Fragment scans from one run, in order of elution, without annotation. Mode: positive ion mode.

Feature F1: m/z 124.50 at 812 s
Medium [10 to 30%]:
51.0234 53.0380 55.0544 59.0737 65.0405 72.0813 73.0654 74.0640 77.0390 105.0721 108.0809 109.0132 114.0904 115.0579
Strong [30 to 70%]:
58.0656 59.0494 122.0966
Very strong [over 70%]:
118.0863

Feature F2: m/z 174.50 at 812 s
Strong [30 to 70%]:
79.0544 93.0680 105.0692 119.0861 133.0665 133.1036 135.0449 135.1036 152.1451 155.0641 161.0935 163.1284 169.1276 170.0956 171.1498
Very strong [over 70%]:
149.0241 162.1111 163.0401

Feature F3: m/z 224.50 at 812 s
Medium [10 to 30%]:
69.0681 83.0837 97.0993 119.0850 133.0998 147.1143 149.0219 151.1454 176.1487 194.1600
Strong [30 to 70%]:
55.0529 67.0531 81.0682 109.0993 193.1569 211.1682
Very strong [over 70%]:
95.0839 175.1470

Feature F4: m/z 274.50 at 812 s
Weak [up to 10%]:
57.0685 121.0269 121.0993 163.1469 205.0857 205.1566 223.1706 225.1538 234.1871 235.1769 250.1781 251.1856 255.1994 264.0240 270.2816
Medium [10 to 30%]:
150.0252 266.1520
Very strong [over 70%]:
149.0230

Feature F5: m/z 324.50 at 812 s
Medium [10 to 30%]:
85.0285 233.0426 241.2375 246.0312 263.0535 268.0133 293.2180 296.0152 315.1433 318.2820
Strong [30 to 70%]:
232.0362 260.0470 262.0490 266.0167
Very strong [over 70%]:
230.0373 231.0447 240.2324 261.0553

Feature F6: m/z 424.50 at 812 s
Weak [up to 10%]:
133.1002 158.0798 161.1306 213.1658 224.1379 269.2145 309.2606 323.2705 422.2576
Medium [10 to 30%]:
135.0813 179.1073 223.1329 339.2670 341.2866 417.3193
Strong [30 to 70%]:
415.3036 416.3174
Very strong [over 70%]:
414.3008

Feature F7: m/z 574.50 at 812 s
Medium [10 to 30%]:
341.1120 358.2786 375.2917 381.1071 464.1837 470.2657 511.1897 530.2089 533.3144 547.2147 552.3196 566.2324 567.2338 569.3233
Strong [30 to 70%]:
359.1227 529.2068 565.2294
Very strong [over 70%]:
357.2775

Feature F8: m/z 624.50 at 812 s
Medium [10 to 30%]:
299.1411 355.0716 417.3193 434.3224 581.2390 600.2592 604.1920 606.1815 609.2841 610.3480
Strong [30 to 70%]:
397.0808 599.2495 603.1836 608.2920 610.1865 617.2573
Very strong [over 70%]:
416.3182 607.2900

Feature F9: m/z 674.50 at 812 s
Medium [10 to 30%]:
482.2956 645.2486 652.2469 652.3527 653.2136 655.2150 656.2328 663.2896 665.3268 671.2177 672.4250
Strong [30 to 70%]:
204.0834 366.1382 638.2045 651.3449 658.2334
Very strong [over 70%]:
637.2070 657.2315

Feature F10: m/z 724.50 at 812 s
Medium [10 to 30%]:
120.0792 159.0898 687.2997 701.3743 703.1992 707.4438 711.2843 718.4045
Strong [30 to 70%]:
704.3924 705.3447 706.3611 707.3217 710.3496 714.2892 714.4143 716.3035 721.2127
Very strong [over 70%]:
715.3096

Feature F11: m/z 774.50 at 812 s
Medium [10 to 30%]:
540.3694 696.3928
Strong [30 to 70%]:
70.0635 86.0949 129.0990 159.0899 684.8452 719.3848 736.3918 751.3443 752.4100 754.3937 762.9113 763.3474 763.4152 766.2793 768.4183
Very strong [over 70%]:
120.0792

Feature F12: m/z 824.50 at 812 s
Strong [30 to 70%]:
719.3737 762.8981 775.4028 796.4249 803.2931 804.3486 805.4862 806.6936 808.7990 809.3333 810.4190 815.1895 817.4100
Very strong [over 70%]:
86.0951 120.0797 129.1010 159.0904 763.4088

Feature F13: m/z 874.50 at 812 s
Strong [30 to 70%]:
86.0945 129.1018 159.0906 217.0817 763.4041 853.0588 853.1780 854.9650 855.2294 855.4754 856.1404 856.8553 860.9408 864.4807 868.4305 868.9958
Very strong [over 70%]:
120.0801 854.3710

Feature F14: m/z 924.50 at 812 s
Strong [30 to 70%]:
120.0806 129.1015 274.0891 657.2321 906.6678 908.0663 908.1554 908.2746 909.3363 909.5568 910.8201 914.4886 918.2206
Very strong [over 70%]:
204.0882 366.1390 909.4302 910.6986 912.0447

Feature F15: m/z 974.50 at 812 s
Medium [10 to 30%]:
138.0536 274.0910 702.3351 958.5254 970.4135 970.7350 971.8914 972.7890
Strong [30 to 70%]:
120.0804 204.0843 366.1399 416.2139 657.2343 970.6082 971.3645 972.2313 974.4951
Very strong [over 70%]:
972.0676

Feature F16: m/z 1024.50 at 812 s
Strong [30 to 70%]:
138.0567 204.0885 274.0946 1003.5508 1005.2321 1005.3550 1006.7158 1006.8035 1007.2435 1008.0871 1008.2239 1009.1960 1009.7499 1010.4787 1010.6172 1011.9590
Very strong [over 70%]:
366.1419 657.2391

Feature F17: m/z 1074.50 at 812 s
Medium [10 to 30%]:
138.0536 168.0648 658.2429 1061.6757 1062.5261 1062.8928 1066.6500
Strong [30 to 70%]:
204.0867 274.0935 1065.3750
Very strong [over 70%]:
366.1374 657.2329

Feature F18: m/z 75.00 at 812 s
Weak [up to 10%]:
51.0239 53.0406 55.0534 65.0391 66.0422 70.0669 72.0452 72.0777
Medium [10 to 30%]:
53.0021 57.0339 58.0698 60.0491 61.0316 69.0439
Very strong [over 70%]:
59.0489

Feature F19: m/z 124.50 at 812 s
Weak [up to 10%]:
93.0581 122.0930
Medium [10 to 30%]:
59.0486 59.0721 65.0371 70.0611 72.0802 73.0648 77.0385 81.0690 84.9594 91.0537 109.0802 119.0889 120.0801
Strong [30 to 70%]:
58.0649 121.0286
Very strong [over 70%]:
118.0849

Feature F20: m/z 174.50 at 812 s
Strong [30 to 70%]:
59.0487 67.0524 77.0367 81.0684 84.9594 91.0520 109.0986 117.0561 119.0845 128.0537 135.0419 152.1417 158.1617 159.0701 161.0918
Very strong [over 70%]:
149.0219 163.0368 171.1443

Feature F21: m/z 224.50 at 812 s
Medium [10 to 30%]:
55.0536 67.0536 83.0842 119.0848 133.0991 137.0941 147.1160 149.0219 151.1456 176.1500 205.1568 212.1695
Strong [30 to 70%]:
81.0690 95.0841 109.0992 211.1683
Very strong [over 70%]:
175.1464 193.1574

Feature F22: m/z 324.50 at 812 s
Medium [10 to 30%]:
85.0287 233.0408 241.2318 255.1216 262.0508 263.0533 266.0159 271.1911 283.1732 312.0226 315.1370 316.2519
Strong [30 to 70%]:
230.0378 231.0451 232.0388 260.0490 261.0584
Very strong [over 70%]:
240.2338

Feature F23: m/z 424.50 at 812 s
Weak [up to 10%]:
135.0798 185.1231 201.1614 269.2076 295.1047 309.2566 355.2634 407.1896 409.1790 417.3198
Medium [10 to 30%]:
179.1059 223.1306 321.2574 339.2672 341.2788
Strong [30 to 70%]:
415.2995 416.3131
Very strong [over 70%]:
414.2992

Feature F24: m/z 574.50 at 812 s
Weak [up to 10%]:
375.2940 466.2354 547.2212 551.3176 552.3283
Medium [10 to 30%]:
341.1145 359.1231 454.2910 464.1837 470.2660 511.1985 529.2120 533.3055 566.2375 569.3271
Strong [30 to 70%]:
358.2836 565.2292
Very strong [over 70%]:
357.2791

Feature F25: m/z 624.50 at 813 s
Medium [10 to 30%]:
355.0711 398.0843 417.3198 434.3268 581.2450 600.2548 606.1920 609.2936 610.1754 610.3594 618.2723
Strong [30 to 70%]:
599.2568 603.1846 608.2877 617.2626
Very strong [over 70%]:
397.0805 416.3167 607.2919

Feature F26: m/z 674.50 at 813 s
Medium [10 to 30%]:
299.1331 366.1371 429.0903 483.3059 638.2123 650.3251 655.3136 661.3125 666.3257 667.3300 669.2046
Strong [30 to 70%]:
655.2130 658.2359 665.3223 671.2247
Very strong [over 70%]:
637.2075 651.3317 657.2305

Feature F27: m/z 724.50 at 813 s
Strong [30 to 70%]:
120.0812 129.1034 675.2878 702.1830 703.3353 704.2015 708.3492 712.3170 713.2719 714.3106 719.3792 720.2891 721.2379
Very strong [over 70%]:
703.2037 705.3141 706.3616 707.3481 715.2942

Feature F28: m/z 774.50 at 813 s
Strong [30 to 70%]:
86.0972 129.1039 159.0907 217.0851 584.3079 704.3942 735.4009 758.2233 759.2458 760.4415 761.3848 762.9082 763.4179 763.9017 764.2374 764.4698 768.2729
Very strong [over 70%]:
120.0817

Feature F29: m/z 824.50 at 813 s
Strong [30 to 70%]:
70.0657 86.0966 129.1024 274.0974 416.2080 763.4023 768.4123 783.4249 796.8879 803.3037 804.5043 805.5198 806.4467 806.8044 819.2808
Very strong [over 70%]:
120.0814 159.0915 804.3173

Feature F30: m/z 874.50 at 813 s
Strong [30 to 70%]:
86.0974 204.0894 416.2209 657.2392 763.4127 853.1481 854.2231 854.3564 855.1054 857.9341 861.4854 863.9798 869.4500
Very strong [over 70%]:
120.0810 129.1041 159.0919 366.1432 856.8231

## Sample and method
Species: Homo sapiens
Instrument: TripleTOF 5600+
Study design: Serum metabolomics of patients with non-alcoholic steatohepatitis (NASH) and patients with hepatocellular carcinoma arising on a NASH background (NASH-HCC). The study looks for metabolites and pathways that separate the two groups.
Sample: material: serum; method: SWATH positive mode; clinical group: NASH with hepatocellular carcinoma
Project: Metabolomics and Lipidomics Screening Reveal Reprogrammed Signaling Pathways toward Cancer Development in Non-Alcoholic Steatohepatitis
